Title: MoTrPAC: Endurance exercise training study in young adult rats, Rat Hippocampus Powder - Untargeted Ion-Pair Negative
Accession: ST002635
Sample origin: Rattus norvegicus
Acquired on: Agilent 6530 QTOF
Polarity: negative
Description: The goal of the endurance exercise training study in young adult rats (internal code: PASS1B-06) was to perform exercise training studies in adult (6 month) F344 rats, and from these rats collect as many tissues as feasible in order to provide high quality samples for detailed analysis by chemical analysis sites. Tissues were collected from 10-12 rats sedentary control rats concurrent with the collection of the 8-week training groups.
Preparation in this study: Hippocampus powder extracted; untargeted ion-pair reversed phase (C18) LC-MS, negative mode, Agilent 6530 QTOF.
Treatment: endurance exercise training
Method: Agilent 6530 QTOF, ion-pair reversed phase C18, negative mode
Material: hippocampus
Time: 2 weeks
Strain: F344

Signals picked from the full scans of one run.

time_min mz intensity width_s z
7.17 892.121 1.2e4 8 1
7.17 834.115 9.4e3 9 1
7.19 662.102 3.2e5 9 1
7.19 762.027 7.4e3 9 1
7.21 540.054 1.8e5 9 1
7.21 993.657 4.7e4 8 2
7.22 760.077 3.9e4 9 1
7.22 1004.647 1.2e4 8 2
7.22 562.035 6.9e3 12 1
7.24 744.105 2.3e4 11 1
7.24 684.084 1.8e4 11 1
7.26 644.038 5.6e3 12 1
7.26 782.060 5.5e3 14 1
7.27 725.097 9.2e3 11 1
7.29 985.153 3.8e4 7 1
7.29 922.131 1.3e4 8 1
7.29 747.081 5.1e3 8 1
7.31 1007.135 1.5e4 8 1
7.32 645.096 4.7e3 7 1
7.34 944.113 6.1e3 8 1
7.67 981.020 4.4e3 83 -
7.69 704.120 5.1e3 7 1
7.71 378.098 9.3e3 7 1
7.72 638.127 1.2e4 7 1
7.72 325.015 5.4e3 8 -
7.74 519.052 9.5e3 7 1
7.76 259.023 6.6e3 8 -
7.86 515.009 6.3e3 7 -
7.87 583.059 2.0e4 8 1
7.87 493.027 1.9e4 6 1
7.87 323.029 1.7e4 7 1
7.87 839.044 6.1e3 7 1
7.87 861.026 5.0e3 6 1
7.87 605.040 4.6e3 8 1
7.89 647.065 1.2e5 6 1
7.89 669.047 1.9e4 6 1
7.89 971.100 1.3e4 6 1
7.89 993.082 1.3e4 6 1
7.89 1015.064 8.8e3 6 1
7.89 408.006 6.3e3 7 1
7.89 929.077 5.8e3 7 1
7.89 345.011 5.0e3 7 -
7.89 420.999 4.4e3 7 -
7.97 982.923 9.3e3 7 -
7.97 708.019 4.5e3 5 -
7.99 686.039 2.9e4 6 1
7.99 671.029 2.8e4 6 1
7.99 1034.061 5.5e3 5 1
7.99 1056.041 5.0e3 4 1
8.00 979.948 1.4e4 7 -
8.00 607.027 5.1e3 7 1
8.00 622.037 4.9e3 7 1
8.02 710.049 1.2e5 6 1
8.02 1073.080 4.5e4 6 1
8.02 695.038 3.5e4 6 1
8.02 1095.060 3.0e4 6 1
8.02 1058.071 1.9e4 6 1
8.02 347.016 1.4e4 7 1
8.02 732.029 1.4e4 6 1
8.02 1080.051 1.3e4 8 1
8.02 1102.031 6.5e3 6 1
8.02 696.078 6.4e3 4 1
8.04 725.058 1.0e5 5 1
8.04 1088.090 3.3e4 5 1
8.04 747.038 2.3e4 6 1
8.04 1110.071 2.2e4 6 1
8.04 362.026 2.0e4 6 -
8.04 1117.041 1.5e4 6 1
8.04 817.000 4.4e3 7 1
8.05 1133.048 6.9e3 6 1
8.05 446.998 5.1e3 6 -
8.14 146.966 9.5e3 20 -
8.15 982.991 1.0e4 26 1
8.47 1169.123 5.6e3 3 -
8.47 709.117 5.6e3 16 -
8.49 428.059 1.9e4 14 1
8.49 1085.148 1.7e4 13 -
8.49 431.034 1.6e4 15 -
8.49 1081.137 4.5e3 4 1
8.49 450.041 4.5e3 15 1
8.50 346.056 1.5e5 10 1
8.50 1062.164 1.4e5 11 -
8.50 715.101 8.2e4 13 1
8.50 1062.667 9.0e3 10 -
8.50 409.052 5.9e3 12 -
8.50 791.088 5.5e3 13 1
8.50 444.028 5.2e3 13 -
8.50 1079.136 5.2e3 13 -
8.50 1073.656 5.1e3 4 -
8.52 708.138 8.1e3 9 -
8.52 59.959 7.7e3 6 -
8.52 587.149 4.9e3 9 1
8.54 693.120 1.7e6 9 1
8.54 1040.184 7.4e5 9 1
8.54 565.166 2.4e4 7 1
8.54 445.981 2.1e4 9 -
8.54 1055.201 6.8e3 8 1
8.57 1063.166 5.7e4 12 1
8.59 1073.154 6.7e3 11 1
8.59 717.106 6.1e3 13 1
8.60 1078.135 9.2e3 12 -
8.60 737.083 8.0e3 14 -
8.60 813.073 5.1e3 14 -
8.60 1086.150 4.9e3 14 1
8.62 1084.145 3.8e4 14 -
8.62 546.064 8.0e3 6 1
8.64 1169.122 6.0e3 9 1
8.65 800.078 9.6e3 11 1
8.65 510.062 5.4e3 17 -
8.97 146.966 8.1e3 22 -
8.99 506.156 6.0e3 6 1
9.00 655.108 1.6e4 11 1
9.00 958.207 1.4e4 11 1
9.00 980.189 8.7e3 11 1
9.00 940.198 7.7e3 5 1
9.00 649.095 5.4e3 12 -
9.04 711.070 5.8e3 10 1
9.05 611.146 9.1e5 9 1
9.09 633.127 8.1e4 11 1
9.10 554.123 4.6e3 6 1
9.17 146.966 6.9e3 13 -
9.22 822.180 9.1e3 6 1
9.22 844.163 5.3e3 7 1
9.24 536.069 6.3e3 7 1
9.29 613.141 1.2e5 5 1
9.29 846.159 9.0e3 5 1
9.29 635.123 6.2e3 6 1
9.30 698.118 1.0e4 5 1
9.30 837.087 6.1e3 4 1
9.30 815.106 4.7e3 3 1
9.32 604.070 9.6e4 5 1
9.32 626.052 8.5e3 5 1
9.32 689.047 4.8e3 5 -
9.32 798.064 4.7e3 4 -
9.34 587.030 2.0e4 9 1
9.34 1192.105 1.3e4 5 1
9.34 599.194 6.4e3 5 1
9.34 1175.065 5.6e3 7 -
9.34 1179.194 5.4e3 5 1
9.35 565.048 2.1e5 8 1
9.35 1170.123 2.0e4 6 1
9.35 1153.084 1.2e4 6 1
9.37 1172.128 5.4e4 5 1
9.37 1131.101 2.8e4 5 1
9.37 1194.111 1.8e4 7 1
9.39 784.060 9.0e3 8 1
9.39 801.100 6.2e3 6 1
9.39 706.000 5.3e3 4 -
9.40 606.075 4.3e5 7 1
9.40 628.056 2.0e4 10 1
9.40 762.078 1.6e4 8 1
9.42 803.104 3.2e4 8 1
9.44 825.086 1.4e4 10 1
9.47 562.084 1.0e4 12 -
9.53 371.071 6.2e4 11 1
9.53 568.101 4.6e4 7 1
9.53 588.075 2.3e4 8 1
9.53 787.112 1.9e4 5 1
9.53 590.083 1.6e4 7 1
9.53 765.130 1.5e4 6 1
9.53 393.053 1.2e4 6 1
9.53 785.105 1.0e4 6 1
9.53 781.097 7.4e3 6 1
9.53 584.070 6.5e3 7 1
9.53 807.087 6.1e3 6 1
9.53 1022.111 5.7e3 13 -
9.55 1006.124 9.4e3 6 1
9.55 809.094 8.3e3 6 1
9.55 984.140 5.7e3 6 1
9.55 686.122 4.8e3 8 1
9.57 174.041 2.6e4 11 1
9.58 980.017 1.2e5 4 1
9.58 1095.043 1.4e4 3 1
9.58 1033.987 9.1e3 6 -
9.60 982.991 1.3e5 4 1
9.62 755.094 8.2e3 4 1
9.62 777.074 5.8e3 4 1
9.63 1139.117 1.1e4 5 1
9.63 643.042 6.9e3 8 1
9.65 558.065 1.3e5 7 1
9.65 580.046 1.1e4 6 1
9.65 1117.135 1.0e4 5 1
9.65 1161.098 5.2e3 6 1
9.65 687.050 4.5e3 7 1
9.67 665.068 1.5e4 7 1
9.67 525.019 4.7e3 7 1
9.68 1001.088 1.6e4 6 1
9.68 1023.070 9.5e3 6 1
9.68 1045.053 4.5e3 6 1
9.70 442.018 1.7e4 8 1
9.70 885.041 1.1e4 7 1
9.70 907.024 8.1e3 6 1
9.72 846.022 6.2e3 6 1
9.73 402.995 4.5e3 7 -
9.78 1185.092 4.7e3 6 1
9.80 742.068 5.8e4 6 1
9.80 840.036 1.8e4 4 1
9.80 620.020 7.6e3 6 1
9.80 862.018 5.3e3 6 1
9.83 686.099 1.9e4 5 1
